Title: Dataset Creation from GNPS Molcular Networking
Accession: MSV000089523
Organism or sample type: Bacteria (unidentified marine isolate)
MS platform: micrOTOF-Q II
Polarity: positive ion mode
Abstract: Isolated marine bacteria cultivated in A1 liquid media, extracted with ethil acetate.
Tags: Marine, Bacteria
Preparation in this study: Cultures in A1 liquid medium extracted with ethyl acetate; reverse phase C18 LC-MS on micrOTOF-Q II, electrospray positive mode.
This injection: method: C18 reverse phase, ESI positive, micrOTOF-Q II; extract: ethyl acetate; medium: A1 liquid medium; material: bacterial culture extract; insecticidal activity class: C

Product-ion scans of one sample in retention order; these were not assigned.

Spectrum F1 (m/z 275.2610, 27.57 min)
107.065 | 1000
273.181 | 240
226.242 | 177
127.938 | 167
140.851 | 135

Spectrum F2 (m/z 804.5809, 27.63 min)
804.578 | 1000
638.548 | 196
605.331 | 179
556.406 | 139
273.243 | 86
131.058 | 83
563.391 | 77
147.109 | 76
96.037 | 72
405.382 | 70

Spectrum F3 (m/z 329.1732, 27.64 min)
329.178 | 1000
327.255 | 148
102.943 | 146
95.081 | 104
253.952 | 104
292.210 | 99
311.133 | 86
105.071 | 75
327.359 | 73
187.164 | 70

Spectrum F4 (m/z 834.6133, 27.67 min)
834.612 | 1000
635.379 | 489
423.311 | 362
636.382 | 304
638.381 | 129
821.530 | 123
491.224 | 111
818.422 | 99
819.578 | 91
435.354 | 89

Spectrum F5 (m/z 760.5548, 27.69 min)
760.550 | 1000
561.304 | 197
103.038 | 109
562.297 | 47
389.263 | 41
184.064 | 39
357.142 | 38
743.536 | 38
563.312 | 35
758.491 | 34

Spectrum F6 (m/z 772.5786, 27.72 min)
772.570 | 1000
660.529 | 194
755.537 | 147
487.414 | 71
661.534 | 65
677.455 | 56
638.541 | 49
115.074 | 49
757.560 | 45
529.426 | 44

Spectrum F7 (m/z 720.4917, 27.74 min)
720.482 | 1000
718.514 | 141
663.459 | 125
717.515 | 124
518.281 | 63
357.141 | 53
623.492 | 41
703.458 | 40
389.250 | 31
135.078 | 28

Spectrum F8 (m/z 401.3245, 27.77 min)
277.214 | 1000
295.222 | 858
365.307 | 535
296.228 | 243
366.304 | 195
278.213 | 187
95.080 | 171
347.293 | 114
259.200 | 99
113.092 | 95

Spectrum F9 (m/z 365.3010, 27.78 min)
277.216 | 1000
295.227 | 530
93.069 | 333
106.074 | 190
136.076 | 190
291.183 | 183
296.187 | 183
111.047 | 176
95.077 | 172
166.102 | 168

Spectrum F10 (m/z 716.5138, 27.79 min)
716.513 | 1000
517.281 | 364
103.036 | 133
518.290 | 66
699.510 | 41
133.081 | 25
714.505 | 22
499.277 | 21
713.465 | 19
104.046 | 19

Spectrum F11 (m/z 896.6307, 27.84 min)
423.301 | 1000
318.094 | 634
445.830 | 602
248.216 | 581
481.331 | 559
401.299 | 527
291.219 | 516
675.429 | 516
507.320 | 505
357.116 | 495

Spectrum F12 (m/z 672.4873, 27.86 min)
672.484 | 1000
473.254 | 655
474.254 | 182
103.037 | 144
357.146 | 83
670.437 | 52
423.307 | 48
358.145 | 47
429.231 | 44
475.255 | 44

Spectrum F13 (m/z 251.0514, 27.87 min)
119.054 | 1000
152.062 | 1000
114.015 | 907
97.069 | 838
46.909 | 442
182.877 | 396
152.147 | 233
96.099 | 140

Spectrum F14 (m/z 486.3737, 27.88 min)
305.244 | 1000
469.349 | 552
311.181 | 504
329.191 | 413
291.226 | 366
335.257 | 238
121.062 | 219
306.254 | 208
315.175 | 207
103.054 | 169

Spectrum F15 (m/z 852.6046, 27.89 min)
542.147 | 1000
293.170 | 901
495.429 | 780
453.297 | 758
423.316 | 692
389.106 | 670
335.236 | 637
837.574 | 637
841.122 | 637
539.337 | 615

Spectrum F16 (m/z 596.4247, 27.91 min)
465.367 | 1000
283.261 | 738
105.065 | 470
594.388 | 465
115.077 | 396
352.089 | 396
401.355 | 371
431.291 | 337
132.058 | 327
355.323 | 312

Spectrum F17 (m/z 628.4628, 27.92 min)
429.229 | 1000
628.457 | 718
103.036 | 234
430.231 | 226
429.368 | 147
411.363 | 118
609.454 | 92
383.219 | 86
412.357 | 82
626.413 | 67

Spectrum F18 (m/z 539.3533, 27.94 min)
539.353 | 1000
536.571 | 206
537.576 | 141
536.362 | 105
537.350 | 87
341.176 | 56
413.258 | 38
292.054 | 29
109.098 | 26
342.192 | 21

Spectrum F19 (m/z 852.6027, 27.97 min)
836.565 | 1000
542.156 | 735
292.044 | 577
837.577 | 466
702.496 | 360
291.245 | 318
131.063 | 302
357.158 | 302
425.388 | 286
701.464 | 270

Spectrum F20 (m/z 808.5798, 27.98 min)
808.568 | 1000
497.314 | 337
291.224 | 216
658.471 | 162
792.555 | 147
657.456 | 119
423.294 | 111
498.335 | 82
424.298 | 76
793.533 | 73

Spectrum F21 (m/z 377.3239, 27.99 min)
362.265 | 1000
335.148 | 444
317.094 | 420
185.033 | 358
342.270 | 309
357.256 | 309
107.067 | 253
123.113 | 253
105.064 | 228
172.107 | 228

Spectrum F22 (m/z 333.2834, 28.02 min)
95.080 | 1000
109.097 | 954
105.067 | 672
107.082 | 492
91.049 | 445
315.266 | 414
275.228 | 322
111.076 | 300
93.065 | 286
121.096 | 272

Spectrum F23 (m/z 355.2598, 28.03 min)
355.264 | 1000
287.222 | 17
309.290 | 16
281.147 | 12
303.281 | 11
106.090 | 11
253.748 | 10
91.050 | 10
111.084 | 10
105.088 | 10

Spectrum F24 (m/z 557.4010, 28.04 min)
291.229 | 1000
273.149 | 582
538.411 | 351
557.403 | 317
105.069 | 314
290.163 | 304
355.212 | 278
412.327 | 262
511.405 | 260
154.081 | 258

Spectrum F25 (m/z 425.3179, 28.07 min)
423.306 | 1000
365.185 | 93
291.217 | 54
101.054 | 50
409.288 | 48
121.059 | 45
109.062 | 38
411.303 | 37
100.078 | 36
405.374 | 36

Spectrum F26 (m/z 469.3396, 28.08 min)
329.191 | 1000
121.061 | 773
311.187 | 728
291.227 | 662
101.054 | 474
103.050 | 422
305.251 | 411
91.053 | 359
455.337 | 313
467.295 | 307

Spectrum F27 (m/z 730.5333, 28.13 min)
713.500 | 1000
255.234 | 953
256.232 | 466
728.468 | 291
482.491 | 286
357.158 | 277
714.505 | 260
333.217 | 159
95.081 | 152
569.092 | 129

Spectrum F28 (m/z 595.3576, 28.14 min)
595.357 | 1000
593.355 | 30
579.402 | 18
122.059 | 18
107.079 | 15
119.086 | 14
574.386 | 14
282.142 | 13
459.356 | 13
592.604 | 13

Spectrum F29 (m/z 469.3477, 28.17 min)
291.233 | 1000
121.066 | 645
329.182 | 535
449.321 | 326
91.049 | 298
101.057 | 294
467.427 | 290
403.314 | 257
455.339 | 257
104.063 | 245

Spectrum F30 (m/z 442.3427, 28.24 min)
291.233 | 1000
271.152 | 932
285.169 | 786
305.243 | 582
261.224 | 469
121.074 | 339
425.335 | 292
349.277 | 269
91.051 | 239
286.176 | 198

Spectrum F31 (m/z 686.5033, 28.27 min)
357.147 | 1000
686.499 | 481
255.230 | 251
335.158 | 232
358.144 | 181
669.476 | 146
359.140 | 132
670.485 | 97
398.171 | 94
256.243 | 70

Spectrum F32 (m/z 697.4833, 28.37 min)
285.276 | 1000
329.295 | 745
295.681 | 739
133.085 | 703
373.112 | 698
688.974 | 656
441.254 | 651
357.142 | 593
353.219 | 557
327.205 | 536

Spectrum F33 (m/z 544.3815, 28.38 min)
544.375 | 1000
401.210 | 194
403.233 | 166
291.227 | 159
315.183 | 151
335.250 | 98
107.080 | 94
316.173 | 94
117.069 | 91
357.170 | 87

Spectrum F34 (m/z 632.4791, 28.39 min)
355.209 | 1000
615.457 | 852
630.458 | 613
335.262 | 547
617.413 | 484
557.392 | 426
481.353 | 379
109.096 | 376
539.388 | 355
613.459 | 350

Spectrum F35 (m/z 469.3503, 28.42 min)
291.230 | 1000
467.307 | 418
283.179 | 326
93.068 | 301
357.144 | 287
450.414 | 279
105.070 | 220
422.146 | 192
99.043 | 189
254.254 | 161

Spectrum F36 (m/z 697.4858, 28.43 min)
329.298 | 1000
305.737 | 819
285.280 | 815
695.453 | 702
353.221 | 681
397.238 | 659
688.970 | 609
286.279 | 546
695.574 | 529
582.355 | 433

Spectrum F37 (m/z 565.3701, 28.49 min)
565.372 | 1000
357.150 | 176
471.288 | 117
539.405 | 115
563.292 | 99
532.268 | 98
487.310 | 93
358.148 | 82
412.341 | 82
269.187 | 66

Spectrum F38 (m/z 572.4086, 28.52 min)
355.209 | 1000
291.230 | 485
557.403 | 464
335.255 | 455
481.348 | 411
121.063 | 201
356.212 | 193
269.172 | 162
558.404 | 153
337.201 | 129

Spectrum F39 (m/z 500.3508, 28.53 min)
500.356 | 1000
271.147 | 424
107.083 | 417
272.157 | 349
335.250 | 339
486.331 | 285
129.057 | 271
333.251 | 268
485.323 | 251
121.066 | 234

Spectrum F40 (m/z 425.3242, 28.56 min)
423.308 | 1000
291.220 | 113
292.232 | 75
365.190 | 65
149.023 | 57
281.121 | 55
391.344 | 55
301.124 | 49
277.201 | 40
122.021 | 32

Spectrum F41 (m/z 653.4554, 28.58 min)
133.085 | 1000
329.296 | 876
309.187 | 717
591.348 | 477
353.213 | 427
327.751 | 399
441.278 | 392
275.226 | 382
651.448 | 371
285.283 | 318

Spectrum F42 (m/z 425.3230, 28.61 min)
423.304 | 1000
291.229 | 587
105.067 | 112
292.234 | 97
117.086 | 75
365.191 | 75
366.190 | 64
373.343 | 62
407.331 | 60
112.027 | 52

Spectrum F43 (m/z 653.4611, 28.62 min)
285.275 | 1000
329.303 | 594
644.944 | 360
330.307 | 331
353.215 | 331
133.082 | 324
309.204 | 308
397.246 | 275
265.160 | 224
651.429 | 209

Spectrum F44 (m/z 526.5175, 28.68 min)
526.515 | 1000
291.231 | 259
311.179 | 168
283.259 | 98
327.204 | 70
513.377 | 54
121.063 | 30
270.281 | 30
287.231 | 28
293.172 | 28

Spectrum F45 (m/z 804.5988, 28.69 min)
804.593 | 1000
657.461 | 530
605.363 | 333
791.554 | 310
121.066 | 174
606.376 | 167
291.229 | 164
530.371 | 141
379.268 | 117
717.486 | 108

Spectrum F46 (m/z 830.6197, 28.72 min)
830.615 | 1000
815.472 | 129
813.605 | 105
324.217 | 96
410.786 | 89
300.249 | 79
286.221 | 77
131.078 | 74
631.620 | 71
293.069 | 69

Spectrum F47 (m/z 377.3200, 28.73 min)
375.245 | 1000
335.156 | 938
121.099 | 594
377.315 | 552
356.288 | 531
299.202 | 469
357.300 | 469
313.251 | 458
46.949 | 438
105.073 | 438

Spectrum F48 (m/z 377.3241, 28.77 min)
255.232 | 1000
340.281 | 236
357.282 | 116
343.356 | 106
375.204 | 106
288.180 | 94
333.317 | 92
336.295 | 86
252.050 | 83
299.199 | 81

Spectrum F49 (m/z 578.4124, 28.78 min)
578.411 | 1000
356.201 | 31
105.066 | 30
355.205 | 27
558.391 | 24
576.397 | 17
135.075 | 14
482.355 | 13
357.211 | 13
117.058 | 12

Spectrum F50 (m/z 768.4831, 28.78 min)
766.543 | 1000
768.483 | 966
765.542 | 703
633.427 | 224
634.437 | 137
749.519 | 137
614.433 | 119
351.197 | 105
529.362 | 105
748.537 | 95

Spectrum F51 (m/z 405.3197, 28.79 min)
403.279 | 1000
129.019 | 67
255.215 | 65
144.088 | 63
105.070 | 59
107.048 | 50
260.233 | 45
292.001 | 45
110.062 | 44
299.277 | 41

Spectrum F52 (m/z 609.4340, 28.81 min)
355.066 | 1000
133.087 | 398
285.275 | 376
265.158 | 372
329.299 | 360
299.062 | 294
357.065 | 291
353.221 | 261
356.075 | 225
327.198 | 208

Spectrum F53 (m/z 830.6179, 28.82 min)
830.616 | 1000
115.075 | 132
815.587 | 82
813.587 | 80
814.521 | 79
292.236 | 74
147.094 | 63
307.259 | 50
99.076 | 48
433.309 | 46

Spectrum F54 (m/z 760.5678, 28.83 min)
760.570 | 1000
747.523 | 337
561.348 | 208
613.431 | 198
671.457 | 116
291.232 | 88
487.297 | 65
343.209 | 65
121.063 | 63
562.350 | 56

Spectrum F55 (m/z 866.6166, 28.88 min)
357.131 | 1000
121.062 | 986
285.185 | 781
613.457 | 781
118.089 | 726
355.120 | 699
333.232 | 685
96.037 | 671
471.327 | 671
419.684 | 616

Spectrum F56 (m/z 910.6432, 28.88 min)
578.419 | 1000
463.817 | 565
642.399 | 565
895.579 | 565
314.722 | 541
487.221 | 518
251.117 | 506
749.446 | 506
395.164 | 482
762.530 | 482

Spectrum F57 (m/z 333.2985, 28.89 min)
255.235 | 1000
331.223 | 750
317.259 | 646
105.067 | 521
91.049 | 510
130.042 | 427
100.984 | 406
293.175 | 406
123.106 | 365
131.095 | 365

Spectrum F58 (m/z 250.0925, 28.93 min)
130.036 | 1000
113.013 | 513
105.030 | 415
104.045 | 199
203.086 | 117
113.994 | 96
95.071 | 91
177.071 | 84
103.030 | 80
152.051 | 80

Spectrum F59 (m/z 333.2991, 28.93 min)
255.230 | 1000
287.353 | 663
113.007 | 494
331.235 | 494
96.015 | 461
317.286 | 449
285.163 | 438
316.209 | 438
93.058 | 416
249.124 | 405

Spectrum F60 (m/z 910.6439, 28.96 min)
121.059 | 1000
276.239 | 804
307.260 | 804
714.547 | 761
290.164 | 609
895.626 | 609
440.878 | 565
576.389 | 543
470.175 | 522
292.213 | 457
